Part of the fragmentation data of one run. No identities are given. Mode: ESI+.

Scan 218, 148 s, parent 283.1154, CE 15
m/z 107.9952|18 116.8418|20 117.0585|29 117.0678|16 123.0447|19 126.8593|18 136.0563|16 136.0776|16 175.0817|18 184.1117|18 192.1431|16 198.1342|26 206.1169|17 216.7575|24 219.8340|19 223.1107|17 237.0775|17 239.1085|17 241.0987|45 246.8975|17 247.1308|16 283.1158|999

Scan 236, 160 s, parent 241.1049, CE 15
m/z 107.9702|426 118.0804|402 125.0698|377 127.9162|597 129.0703|463 134.9723|390 136.1142|364 148.0522|451 154.0775|512 155.0856|439 167.0477|463 167.8989|634 182.0641|366 189.9729|999 193.0289|634 195.0351|609 196.0769|544 196.0849|416 222.9014|475 225.1116|414 225.1665|512 225.7605|414

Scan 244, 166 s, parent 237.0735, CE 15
m/z 102.0580|209 105.0703|261 109.0996|167 110.1041|183 111.0064|235 123.0906|169 127.0526|221 128.0349|195 128.0621|215 130.0640|999 131.0690|326 146.0072|163 146.0605|202 147.0792|287 151.9187|209 156.9967|339 158.0826|476 161.0576|209 173.0714|176 176.1086|170 181.0668|170 196.0066|183

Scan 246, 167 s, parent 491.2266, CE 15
m/z 129.0708|363 151.0759|416 198.0963|333 213.0451|363 222.0445|802 225.1262|454 240.1444|371 254.1277|462 263.0714|447 267.1362|340 282.0527|439 287.1418|386 306.0689|500 315.0839|948 315.0904|431 316.0890|356 316.1535|999 318.1319|757 326.0293|371 419.0117|340 437.1932|545 440.1450|363

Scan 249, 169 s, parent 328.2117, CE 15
m/z 107.0874|320 109.1002|284 109.1041|269 121.1032|599 133.1028|864 134.8910|320 141.0394|266 147.9796|499 148.1229|293 157.0739|313 163.0081|999 164.0684|313 164.9389|346 180.0918|260 213.0206|266 223.0564|278 224.0627|240 245.0069|339 253.1436|246 254.0846|260 326.3099|246 328.2126|585

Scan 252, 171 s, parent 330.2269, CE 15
m/z 107.0155|519 109.1001|679 111.0233|384 127.1275|519 129.0706|386 130.0658|946 131.0835|480 133.1019|714 137.0613|533 157.1008|652 160.1600|373 169.1155|999 170.1580|386 179.0636|373 197.0203|480 207.9942|453 209.9130|386 227.1102|373 296.1277|386 304.0812|480 316.1028|386 330.2245|625

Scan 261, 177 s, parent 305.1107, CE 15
m/z 132.0127|118 152.1061|114 169.0649|198 178.9789|135 180.0720|999 184.0767|126 189.0456|215 193.0549|114 195.2413|122 198.0836|158 202.0610|122 211.0280|190 221.0882|152 224.0657|249 225.0785|177 226.2375|118 229.0923|118 246.9484|245 249.0206|118 249.0771|118 287.1202|190 288.1187|118

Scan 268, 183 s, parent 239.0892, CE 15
m/z 108.9605|406 117.0011|999 117.0300|372 125.9760|796 133.9124|452 134.9832|593 136.0658|455 137.0567|406 156.0676|880 158.0620|406 169.0308|610 171.0457|914 176.0351|405 180.0858|457 187.9209|457 190.0753|440 192.1510|474 193.0598|372 193.1245|474 196.0162|491 217.0141|643 231.0338|762

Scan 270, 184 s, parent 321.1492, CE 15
m/z 104.1443|596 113.0585|500 118.0752|596 120.9960|615 129.0730|461 133.9785|711 138.0526|519 153.0223|459 157.0771|672 186.8828|480 195.0795|557 210.1014|615 216.8234|461 217.1228|461 219.0698|519 221.1248|577 251.0853|999 265.0735|500 283.0918|519 295.1466|615 297.0707|788 307.1881|538

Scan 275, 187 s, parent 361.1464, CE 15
m/z 125.0282|491 128.0605|411 129.0691|514 142.0863|352 142.1031|400 176.1018|366 183.0587|503 184.0991|389 185.0852|423 200.0718|446 201.1246|480 203.0177|366 215.0284|389 244.9428|469 265.9546|411 267.1388|446 277.1007|686 289.1467|355 289.1656|616 301.0974|514 345.1677|354 361.1471|999

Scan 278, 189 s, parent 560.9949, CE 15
m/z 111.1271|564 112.0874|731 113.0704|943 115.0872|581 171.0784|657 183.1459|772 183.1533|677 185.1658|898 193.8607|925 198.0897|675 212.0867|638 227.1157|619 311.9590|869 328.1991|804 328.7923|619 364.1924|749 404.9447|740 430.3822|573 483.3013|610 486.3059|999 505.2768|617 543.3311|999

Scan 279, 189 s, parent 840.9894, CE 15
m/z 130.8871|25 211.1583|24 387.1031|23 482.5281|22 489.0912|31 515.5182|29 520.9705|28 543.3232|29 593.3312|36 635.3574|28 677.4058|41 677.8930|25 677.9059|25 699.3792|22 710.5583|22 713.1951|34 723.4153|25 738.2639|28 761.8909|21 797.0899|28 833.4821|30 840.9876|999

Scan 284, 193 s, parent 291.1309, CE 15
m/z 108.0884|500 117.0701|563 119.0879|510 130.0783|542 133.1006|884 135.0111|563 143.9078|436 145.1012|606 153.0736|491 159.1136|446 159.1185|975 175.1133|999 187.1107|627 189.0252|499 200.1174|584 201.1251|701 214.1829|872 239.1046|436 246.1098|510 254.9204|436 284.8898|574 291.1312|916

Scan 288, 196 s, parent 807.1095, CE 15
m/z 154.0524|543 173.1298|456 233.1428|736 350.1827|631 414.4958|456 419.0716|806 431.1179|456 462.8027|473 503.2986|789 522.2857|859 522.8052|508 630.5339|508 643.3315|473 721.3767|631 727.9662|579 754.8816|754 759.6918|999 759.7054|666 760.0383|719 761.0344|911 778.4154|771 793.3405|683

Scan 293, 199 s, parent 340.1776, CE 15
m/z 126.9835|458 132.0449|370 147.9818|425 167.1126|510 167.1185|999 182.0415|670 186.9879|556 197.0442|523 206.0636|507 207.0671|539 213.1701|424 237.0710|441 254.1040|376 254.8393|687 255.0946|441 257.0596|507 268.1007|458 277.1138|850 279.0659|621 297.8702|474 303.1126|458 323.0923|818

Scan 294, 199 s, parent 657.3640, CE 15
m/z 148.9270|250 162.0525|223 227.1035|286 227.1307|545 249.0172|509 266.0762|232 279.0359|241 290.1329|223 302.9622|250 309.1278|500 316.0086|349 326.0707|340 344.0439|429 387.2408|286 391.1428|259 413.0576|268 413.2618|277 467.5574|349 520.2827|223 607.1736|250 615.7713|259 657.3667|999

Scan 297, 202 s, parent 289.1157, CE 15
m/z 129.9038|147 145.0334|170 150.0584|180 165.0037|237 185.0981|142 191.1129|170 196.0790|213 201.1028|246 203.0892|199 206.0592|142 210.8058|142 212.8714|194 215.1302|142 216.1268|316 216.1351|202 217.1307|237 229.0547|189 251.2215|355 252.1779|322 272.1676|199 287.2957|204 289.1135|999

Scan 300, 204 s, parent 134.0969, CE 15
m/z 103.0157|583 117.0584|244 119.0704|516 134.0996|999

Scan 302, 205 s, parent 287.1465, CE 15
m/z 158.1027|24 215.1256|756 216.1307|62 287.1464|999

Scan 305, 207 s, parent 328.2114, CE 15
m/z 117.0683|575 121.0657|561 123.0809|421 127.9959|393 137.0580|547 145.1011|999 153.0530|427 153.0600|766 156.0788|477 159.1174|421 161.0954|519 187.1102|435 197.0887|533 206.0033|449 209.8734|771 210.8832|547 241.1055|435 245.8900|673 246.9965|673 248.0159|659 249.1001|379 328.2097|721

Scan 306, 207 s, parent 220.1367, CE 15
m/z 108.0149|680 109.0288|373 109.1019|531 111.9833|383 117.0669|574 122.0621|786 129.0706|417 131.0810|574 134.0185|553 137.0951|446 140.0530|404 141.1780|999 150.0346|383 155.0349|590 156.9751|425 159.0802|510 165.0652|510 180.0540|404 180.9932|510 193.0850|829 202.0704|617 202.1329|574

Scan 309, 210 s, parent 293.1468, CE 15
m/z 103.0452|999 107.0546|569 126.9714|751 131.8949|501 135.0454|592 142.0660|660 144.0563|615 146.0605|501 161.0906|517 167.0852|699 174.0255|706 179.0719|615 180.1795|706 184.0339|729 186.9851|865 189.0210|501 189.9518|569 195.1130|865 201.0458|592 202.0296|706 235.1360|592 276.7261|911

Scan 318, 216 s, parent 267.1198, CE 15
m/z 106.0763|53 115.0549|999 116.0560|84 116.0599|43 134.0187|59 134.0591|45 141.0611|47 142.0630|244 142.0674|118 142.0813|80 143.0686|69 148.9241|75 149.9035|73 157.0625|45 161.0240|95 170.0587|966 170.0633|619 171.0573|61 171.0638|264 192.9089|50 210.0197|72 228.0752|47

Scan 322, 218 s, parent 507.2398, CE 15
m/z 331.2086|999 332.2122|191 425.1277|42 507.2370|75

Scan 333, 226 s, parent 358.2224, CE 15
m/z 119.0897|999 134.1094|421 141.0201|381 152.9843|434 154.0757|421 157.0561|605 161.0285|999 181.1138|631 183.1028|670 194.8467|368 196.0715|539 202.9798|526 207.0350|381 244.1753|539 253.1468|434 254.1141|368 279.1473|460 297.9128|421 310.7693|500 318.0305|776 318.0734|381 358.2249|421

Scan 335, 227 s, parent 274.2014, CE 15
m/z 110.0585|406 117.0606|337 120.9727|354 129.9312|538 132.9767|655 133.0653|511 135.0809|498 149.9289|341 151.9258|511 153.0146|390 153.0189|999 155.0239|446 167.9129|472 174.0239|891 175.0096|417 176.9660|459 179.0866|629 184.9963|341 191.9888|485 201.1254|472 211.0755|341 244.0326|328

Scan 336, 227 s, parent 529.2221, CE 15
m/z 171.9988|152 201.0565|107 230.0529|101 263.0351|98 266.0107|158 278.9937|107 302.1513|95 331.2064|399 346.1493|116 352.1538|140 353.1909|241 355.1790|117 356.1577|137 356.1762|101 357.2135|149 366.7381|95 401.1736|128 403.0974|152 429.1123|95 472.0774|140 521.8174|101 529.2225|999

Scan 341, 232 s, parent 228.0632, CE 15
m/z 103.0406|423 119.0887|346 128.0595|500 129.0703|825 130.0783|365 131.9069|384 142.0889|436 144.0807|365 148.9151|307 149.9051|451 149.9099|644 152.9853|403 153.0709|365 159.0796|307 162.0124|365 166.0752|307 183.1017|442 187.1069|999 190.0992|403 190.9320|340 194.0645|461 195.1162|365

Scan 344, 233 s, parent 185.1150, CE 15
m/z 115.0359|345 116.0146|227 119.0470|212 121.1376|272 128.0632|999 129.0694|409 136.1490|530 140.0602|212 141.0695|590 144.0571|363 146.0314|439 146.0631|270 147.0474|333 153.9754|468 157.0634|254 164.8505|636 165.0172|437 165.9957|300 172.8685|333 173.0829|288 177.0209|242 177.1580|424

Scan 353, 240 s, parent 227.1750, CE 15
m/z 100.9666|205 110.9748|268 116.9622|205 119.0889|216 132.9045|999 135.9434|493 140.9579|301 143.0701|315 148.9185|287 150.9160|219 156.0833|616 156.0952|438 158.0606|274 158.9236|315 159.1189|506 169.0665|424 171.0800|328 171.1081|260 171.1148|342 185.9249|246 190.9350|479 225.0662|356

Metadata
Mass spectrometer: Waters SYNAPT G2-S
